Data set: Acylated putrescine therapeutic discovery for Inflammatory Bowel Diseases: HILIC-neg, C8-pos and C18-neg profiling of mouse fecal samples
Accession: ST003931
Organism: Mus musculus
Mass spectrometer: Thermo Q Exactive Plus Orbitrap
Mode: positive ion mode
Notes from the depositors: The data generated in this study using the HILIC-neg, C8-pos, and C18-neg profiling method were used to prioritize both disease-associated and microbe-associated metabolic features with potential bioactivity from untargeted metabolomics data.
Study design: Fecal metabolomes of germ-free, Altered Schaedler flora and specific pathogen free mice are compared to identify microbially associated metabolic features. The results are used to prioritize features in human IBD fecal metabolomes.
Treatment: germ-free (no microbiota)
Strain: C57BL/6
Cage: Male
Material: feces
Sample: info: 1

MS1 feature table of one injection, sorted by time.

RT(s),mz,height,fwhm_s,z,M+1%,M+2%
395,798.495,6.1e5,4,1,49,17
395,323.294,3.3e5,4,1,24,-
395,586.103,1.9e5,6,-,-,-
396,427.357,6.0e5,4,1,28,-
396,569.435,4.4e5,5,-,-,-
396,340.321,3.6e5,3,1,19,-
396,449.339,1.7e5,8,-,-,-
396,421.322,3.3e5,10,-,-,-
396,639.461,2.5e5,5,-,-,-
396,624.785,2.4e5,5,-,-,-
396,351.323,2.3e5,6,-,-,-
396,708.179,2.2e5,4,-,-,-
396,779.636,2.0e5,14,-,-,-
396,609.776,2.0e5,7,-,-,-
396,628.195,2.0e5,3,-,-,-
396,693.169,1.7e5,7,-,-,-
397,595.100,1.9e5,6,-,-,-
397,450.358,8.8e5,10,-,-,-
397,410.318,4.0e5,5,-,-,-
397,477.369,3.3e5,9,1,33,-
397,778.632,3.1e5,14,-,-,-
397,449.282,1.8e5,5,1,37,-
397,411.325,5.7e5,4,-,-,-
397,610.110,1.9e5,8,3,63,-
398,395.367,5.1e5,5,1,36,-
398,613.387,2.4e5,5,1,40,-
398,433.308,3.3e5,4,1,34,-
398,934.747,2.1e5,5,1,59,-
398,693.504,2.1e5,6,-,-,-
398,493.473,1.8e5,4,-,-,-
398,707.844,1.8e5,8,-,-,-
398,810.495,2.6e5,4,1,48,-
398,409.312,2.6e5,52,-,-,-
399,678.494,1.9e5,8,1,35,-
399,654.380,1.7e5,9,1,38,-
399,678.828,1.7e5,9,3,80,-
400,457.271,3.0e5,9,1,33,-
400,451.357,3.4e5,9,-,-,-
401,429.373,6.9e5,5,1,34,-
401,527.067,2.4e5,9,-,-,-
